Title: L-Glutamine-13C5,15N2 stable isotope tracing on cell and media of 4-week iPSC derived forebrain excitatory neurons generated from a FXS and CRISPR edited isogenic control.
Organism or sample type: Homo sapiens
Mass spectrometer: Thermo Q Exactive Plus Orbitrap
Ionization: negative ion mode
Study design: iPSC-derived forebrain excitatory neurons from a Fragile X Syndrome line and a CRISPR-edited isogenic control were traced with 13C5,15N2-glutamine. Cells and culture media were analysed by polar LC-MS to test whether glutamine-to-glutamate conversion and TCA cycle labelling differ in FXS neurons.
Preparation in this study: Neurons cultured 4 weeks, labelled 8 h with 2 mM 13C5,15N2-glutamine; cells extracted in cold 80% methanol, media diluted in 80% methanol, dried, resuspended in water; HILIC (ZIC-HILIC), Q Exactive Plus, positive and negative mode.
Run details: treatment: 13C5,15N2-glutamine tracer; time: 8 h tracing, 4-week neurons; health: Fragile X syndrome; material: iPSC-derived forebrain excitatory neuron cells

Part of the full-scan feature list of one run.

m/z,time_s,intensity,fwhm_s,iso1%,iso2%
74.992,829,2.5e5,12,-,-
126.904,831,6.8e4,36,-,-
198.954,831,6.0e4,22,-,-
155.946,832,6.3e4,35,-,-
143.034,833,1.9e5,100,-,-
195.905,835,1.1e5,68,-,-
117.928,836,1.1e5,41,-,-
272.884,838,9.0e4,15,-,-
135.030,839,1.3e5,6,-,-
114.933,839,5.7e4,23,-,-
172.969,841,6.5e4,35,-,-
208.097,841,5.8e4,33,-,-
117.074,845,7.2e4,68,-,-
164.057,845,6.7e4,15,-,-
127.075,845,6.2e4,35,-,-
215.068,845,5.6e4,6,-,-
178.933,852,7.5e4,75,-,-
178.072,852,5.4e4,7,-,-
165.018,854,5.7e4,39,-,-
132.983,855,7.0e4,33,-,-
188.939,857,7.6e4,52,-,-
134.048,858,7.3e4,33,-,-
158.060,858,7.1e4,35,-,-
116.024,861,4.6e5,7,-,-
198.078,861,4.0e5,10,-,-
216.089,861,3.6e5,10,-,-
184.062,861,3.4e5,7,-,-
180.957,861,2.9e5,178,-,-
210.078,861,2.7e5,12,-,-
225.089,861,2.4e5,6,-,-
89.013,861,2.1e5,12,-,-
151.062,861,2.0e5,7,-,-
149.035,861,1.8e5,7,-,-
203.057,861,1.8e5,13,-,-
142.040,861,1.7e5,16,-,-
242.105,861,1.4e5,5,-,-
156.942,861,1.2e5,107,-,-
239.105,861,1.1e5,6,-,-
149.054,861,1.1e5,16,-,-
187.073,861,1.1e5,7,-,-
218.104,861,1.1e5,7,-,-
267.100,861,9.7e4,10,-,-
194.057,861,9.4e4,12,-,-
178.072,861,9.3e4,4,-,-
224.094,861,9.0e4,7,-,-
258.100,861,8.9e4,6,-,-
172.070,861,8.3e4,10,-,-
158.054,861,8.0e4,9,-,-
149.082,861,8.0e4,6,-,-
164.065,861,7.8e4,12,-,-
197.057,861,7.7e4,12,-,-
242.068,861,7.7e4,4,-,-
282.111,861,7.6e4,6,-,-
264.101,861,7.6e4,6,-,-
214.109,861,7.5e4,10,-,-
294.111,861,7.3e4,6,-,-
239.069,861,7.3e4,7,-,-
226.109,861,7.3e4,6,-,-
197.083,861,7.2e4,15,-,-
222.078,861,7.0e4,6,-,-
151.039,861,6.8e4,42,-,-
251.105,861,6.5e4,15,-,-
231.100,861,6.4e4,7,-,-
103.034,861,6.0e4,31,-,-
257.079,861,5.5e4,6,-,-
226.073,861,1.5e5,7,-,-
230.105,861,1.5e5,10,-,-
223.074,861,9.4e4,5,-,-
259.095,861,7.6e4,9,-,-
245.079,861,5.9e4,6,-,-
173.046,863,5.0e5,10,-,-
172.062,863,5.0e5,7,-,-
164.046,863,4.4e5,12,-,-
152.046,863,4.0e5,7,-,-
138.066,863,3.8e5,9,-,-
150.030,863,3.4e5,12,-,-
94.003,863,3.3e5,7,-,-
117.019,863,3.3e5,7,-,-
158.046,863,3.3e5,10,-,-
205.073,863,3.1e5,7,-,-
188.057,863,3.1e5,12,-,-
138.030,863,3.0e5,15,-,-
147.030,863,2.8e5,7,-,-
135.030,863,2.7e5,7,-,-
176.046,863,2.7e5,12,-,-
228.089,863,2.7e5,6,-,-
161.082,863,2.6e5,7,-,-
135.019,863,2.5e5,10,-,-
114.018,863,2.5e5,16,-,-
159.030,863,2.4e5,7,-,-
158.035,863,2.3e5,7,-,-
108.038,863,2.2e5,9,-,-
169.051,863,1.9e5,10,-,-
232.084,863,1.9e5,4,-,-
176.057,863,1.9e5,7,-,-
162.030,863,1.9e5,7,-,-
160.062,863,1.9e5,13,-,-
177.041,863,1.8e5,12,-,-
241.084,863,1.7e5,6,-,-
217.073,863,1.7e5,12,-,-
190.062,863,1.7e5,12,-,-
229.084,863,1.7e5,5,-,-
219.088,863,1.6e5,7,-,-
180.077,863,1.6e5,10,-,-
104.024,863,1.6e5,9,-,-
230.068,863,1.6e5,4,-,-
146.054,863,1.5e5,15,-,-
185.046,863,1.5e5,12,-,-
243.100,863,1.5e5,6,-,-
118.004,863,1.5e5,7,-,-
244.084,863,1.5e5,6,-,-
189.041,863,1.5e5,7,-,-
211.073,863,1.4e5,12,-,-
155.035,863,1.4e5,13,-,-
237.089,863,1.4e5,5,-,-
97.003,863,1.4e5,9,-,-
170.046,863,1.3e5,10,-,-
163.050,863,1.3e5,7,-,-
220.084,863,1.3e5,6,-,-
76.003,863,1.3e5,9,-,-
115.014,863,1.3e5,10,-,-
123.030,863,1.3e5,10,-,-
141.030,863,1.3e5,16,-,-
188.093,863,1.2e5,13,-,-
126.030,863,1.2e5,13,-,-
255.100,863,1.2e5,11,-,-
240.089,863,1.2e5,7,-,-
182.046,863,1.2e5,7,-,-
148.062,863,1.2e5,10,-,-
84.019,863,1.2e5,9,-,-
180.041,863,1.2e5,7,-,-
168.041,863,1.2e5,6,-,-
144.019,863,1.2e5,7,-,-
182.056,863,1.1e5,7,-,-
212.057,863,1.1e5,12,-,-
215.068,863,1.1e5,6,-,-
84.027,863,1.1e5,6,-,-
246.100,863,1.1e5,7,-,-
174.041,863,1.0e5,7,-,-
257.116,863,1.0e5,4,-,-
155.045,863,1.0e5,30,-,-
269.116,863,1.0e5,7,-,-
167.045,863,9.5e4,10,-,-
253.084,863,9.4e4,6,-,-
152.082,863,8.9e4,7,-,-
188.046,863,8.9e4,10,-,-
124.014,863,8.8e4,6,-,-
215.057,863,8.7e4,10,-,-
217.084,863,8.7e4,7,-,-
231.089,863,8.6e4,9,-,-
229.073,863,8.5e4,6,-,-
92.013,863,8.3e4,9,-,-
234.100,863,8.3e4,7,-,-
227.068,863,8.0e4,10,-,-
221.068,863,8.0e4,4,-,-
186.067,863,7.9e4,10,-,-
146.046,863,7.8e4,15,-,-
115.058,863,7.4e4,74,-,-
168.077,863,7.2e4,12,-,-
164.057,863,7.1e4,9,-,-
273.111,863,7.1e4,8,-,-
139.014,863,7.0e4,12,-,-
186.041,863,6.9e4,7,-,-
256.084,863,6.9e4,9,-,-
248.079,863,6.8e4,6,-,-
227.105,863,6.8e4,9,-,-
252.100,863,6.8e4,9,-,-
201.041,863,6.7e4,7,-,-
271.095,863,6.5e4,13,-,-
162.041,863,6.2e4,6,-,-
127.014,863,6.2e4,19,-,-
195.067,863,6.1e4,7,-,-
238.085,863,6.0e4,4,-,-
285.111,863,6.0e4,10,-,-
298.106,863,6.0e4,4,-,-
296.127,863,5.9e4,6,-,-
281.116,863,5.7e4,7,-,-
262.095,863,5.7e4,4,-,-
270.111,863,5.6e4,6,-,-
233.068,863,5.6e4,6,-,-
235.084,863,5.6e4,6,-,-
238.073,863,5.5e4,7,-,-
155.946,865,5.5e4,13,-,-
128.071,867,7.1e4,77,-,-
204.913,868,6.9e4,36,-,-
117.074,873,6.3e4,36,-,-
127.075,873,5.7e4,12,-,-
134.048,876,6.2e4,15,-,-
78.958,877,6.8e4,10,-,-
126.904,878,6.2e4,36,-,-
188.939,880,7.5e4,36,-,-
151.075,880,6.4e4,77,-,-
256.084,880,6.1e4,12,-,-
102.027,883,1.2e5,120,-,-
220.084,883,9.1e4,3,-,-
118.003,883,8.2e4,10,-,-
170.046,883,7.2e4,13,-,-
178.072,883,7.1e4,10,-,-
76.987,883,6.8e4,6,-,-
144.019,883,6.6e4,12,-,-
137.054,883,6.0e4,15,-,-
115.014,883,5.9e4,17,-,-
136.014,883,5.5e4,12,-,-
109.003,883,5.5e4,12,-,-
96.984,884,6.4e4,33,-,-
82.945,884,6.2e4,32,-,-
215.068,884,5.8e4,7,-,-
145.086,889,5.6e4,36,-,-
194.939,890,8.0e4,75,-,-
196.935,890,6.2e4,36,-,-
140.965,892,1.4e5,168,-,-
78.958,893,6.7e4,17,-,-
117.020,894,1.6e5,20,-,-
118.008,894,6.8e4,36,-,-
127.039,896,6.4e4,32,-,-
131.070,897,7.6e4,74,-,-
90.026,897,6.1e4,41,-,-
87.039,899,8.3e4,74,-,-
172.976,899,7.6e4,77,-,-
117.020,902,3.5e5,10,-,-
328.925,902,1.6e5,119,-,-
234.099,902,1.4e5,4,-,-
312.122,902,7.4e4,17,-,-
147.019,902,7.4e4,10,-,-
93.027,902,7.2e4,12,-,-
187.081,902,6.5e4,7,-,-
254.069,902,5.8e4,4,-,-
215.068,903,1.1e5,13,-,-
176.071,903,8.2e4,81,-,-
165.066,905,1.2e5,9,-,-
117.055,905,1.1e5,122,-,-
151.070,905,1.1e5,10,-,-
252.100,905,1.0e5,26,-,-
156.066,905,9.8e4,13,-,-
188.065,905,8.2e4,9,-,-
122.054,905,7.8e4,6,-,-
260.079,905,7.8e4,12,-,-
262.908,905,7.6e4,6,-,-
107.060,905,7.5e4,9,-,-
163.069,905,7.4e4,9,-,-
242.873,905,6.9e4,6,-,-
284.127,905,6.7e4,10,-,-
245.116,905,6.2e4,12,-,-
287.126,905,5.9e4,13,-,-
300.122,905,5.8e4,10,-,-
295.095,905,5.8e4,9,-,-
250.085,905,5.6e4,9,-,-
229.073,905,1.2e5,17,-,-
270.111,905,7.8e4,35,-,-
266.116,905,7.7e4,9,-,-
240.100,905,6.4e4,12,-,-
243.100,906,2.3e5,10,-,-
230.104,906,2.2e5,7,5,-
239.105,906,1.8e5,6,-,-
221.068,906,1.3e5,25,-,-
231.100,906,1.2e5,14,-,-
256.084,906,1.1e5,7,-,-
80.010,906,9.2e4,109,-,-
268.096,906,8.8e4,20,-,-
111.008,906,8.7e4,49,-,-
294.111,906,8.4e4,25,-,-
225.078,906,6.0e4,10,-,-
233.079,906,6.0e4,4,-,-
308.127,906,6.0e4,9,-,-
289.106,906,5.5e4,7,-,-
158.126,907,8.9e4,104,-,-
103.034,907,8.5e4,10,-,-
238.949,907,6.3e4,7,-,-
228.089,909,4.3e5,17,-,-
229.084,909,2.6e5,17,5,-
232.084,909,2.6e5,22,7,4
226.073,909,2.5e5,17,7,-
244.084,909,2.4e5,10,5,-
143.035,909,2.4e5,26,-,-
255.100,909,2.2e5,26,7,7
237.089,909,2.1e5,17,-,-
220.084,909,2.1e5,23,-,-
240.089,909,2.0e5,32,7,7
242.105,909,2.0e5,17,-,-
230.068,909,1.9e5,32,-,-
231.089,909,1.5e5,17,-,-
246.100,909,1.5e5,25,8,-
271.095,909,1.5e5,6,-,-
224.094,909,1.5e5,13,-,-
282.111,909,1.4e5,12,-,-
227.068,909,1.4e5,30,-,-
269.116,909,1.4e5,13,-,-
127.014,909,1.4e5,65,-,-
257.116,909,1.3e5,14,-,-
192.041,909,1.3e5,27,-,-
257.079,909,1.2e5,16,-,-
273.111,909,1.1e5,27,-,-
143.045,909,1.1e5,17,-,-
281.116,909,1.1e5,7,-,-
242.068,909,1.1e5,29,-,-
285.111,909,1.0e5,10,-,-
239.069,909,9.8e4,23,-,-
156.041,909,9.7e4,19,-,-
162.055,909,9.6e4,42,-,-
235.083,909,9.4e4,26,-,-
238.073,909,9.4e4,10,18,-
298.106,909,8.8e4,9,-,-
250.095,909,8.5e4,7,-,-
265.085,909,8.5e4,7,18,-
270.100,909,8.5e4,23,-,-
296.127,909,8.3e4,25,-,-
245.079,909,8.1e4,7,-,-
233.104,909,8.0e4,16,-,-
226.084,909,8.0e4,17,-,-
264.100,909,7.9e4,32,-,-
274.095,909,7.8e4,19,-,-
252.089,909,7.3e4,16,19,-
131.070,909,7.3e4,6,-,-
236.079,909,7.1e4,4,-,-
260.115,909,7.1e4,12,-,-
227.094,909,7.1e4,23,-,-
297.111,909,7.0e4,7,-,-
256.095,909,7.0e4,13,-,-
248.115,909,6.8e4,10,-,-
269.080,909,6.6e4,19,-,-
228.052,909,6.5e4,4,-,-
245.105,909,6.4e4,7,-,-
247.095,909,6.2e4,10,-,-
279.100,909,6.0e4,14,23,-
306.111,909,5.7e4,7,20,-
224.057,909,5.7e4,9,18,-
263.105,909,5.6e4,4,-,-
241.084,909,2.6e5,23,5,22
267.100,909,1.7e5,22,10,-
253.084,909,1.7e5,25,-,-
227.105,909,1.2e5,28,-,-
233.068,909,9.5e4,13,-,-
280.096,909,8.2e4,22,-,-
226.109,909,7.6e4,25,-,-
278.116,909,6.7e4,13,-,-
117.020,910,4.8e5,25,-,-
106.048,910,1.7e5,26,-,-
160.070,910,1.3e5,26,-,-
195.051,910,1.1e5,46,-,-
171.030,910,1.0e5,12,-,-
93.000,910,9.9e4,116,-,-
165.030,910,9.1e4,19,-,-
206.057,910,8.8e4,13,-,-
179.093,910,8.1e4,9,-,-
272.116,910,6.3e4,13,-,-
253.121,910,6.3e4,12,-,-
117.927,910,6.2e4,10,-,-
186.041,912,1.2e5,35,-,-
165.066,912,1.2e5,23,-,-
251.105,912,1.2e5,34,-,-
174.030,912,1.2e5,33,-,-
73.016,912,1.2e5,26,-,-
92.013,912,1.2e5,26,-,-
118.050,912,8.5e4,6,-,-
245.068,912,5.5e4,10,-,-
118.004,913,2.5e5,33,-,-
128.071,913,9.0e4,61,-,-
162.041,913,8.1e4,13,-,-
178.933,913,7.7e4,10,-,-
159.102,913,6.4e4,7,-,-
225.089,915,3.1e5,25,-,-
199.073,915,2.4e5,23,-,-
170.046,915,1.9e5,33,-,-
206.068,915,1.6e5,32,-,-
135.038,915,1.4e5,33,-,-
197.083,915,1.4e5,35,-,-
181.051,915,1.2e5,33,-,-
216.052,915,1.2e5,32,-,-
168.077,915,1.2e5,80,-,-
207.052,915,1.2e5,33,-,-
172.070,915,1.2e5,33,-,-
158.054,915,1.2e5,27,-,-
187.098,915,1.1e5,36,-,-
248.079,915,1.1e5,9,-,-
131.043,915,1.1e5,19,-,-
122.043,915,1.0e5,40,-,-
204.052,915,1.0e5,19,-,-
222.078,915,1.0e5,20,-,-
154.025,915,1.0e5,14,-,-
170.071,915,9.6e4,13,-,-
196.072,915,9.5e4,10,-,-
223.083,915,9.0e4,19,-,-
249.089,915,8.9e4,23,-,-
262.095,915,8.6e4,26,-,-
244.120,915,8.1e4,23,-,-
148.070,915,7.7e4,10,-,-
261.111,915,7.2e4,6,-,-
286.106,915,6.2e4,9,-,-
244.095,915,5.6e4,4,-,-
76.987,916,2.2e5,32,-,-
100.003,916,2.0e5,38,-,-
129.029,916,1.2e5,25,-,-
107.060,916,1.0e5,22,-,-
192.088,916,9.4e4,17,-,-
93.027,916,9.2e4,16,-,-
211.062,916,9.0e4,12,-,-
122.054,916,8.5e4,14,-,-
254.080,916,5.6e4,4,-,-
96.959,918,7.3e4,13,-,-
250.948,919,1.2e5,92,-,-
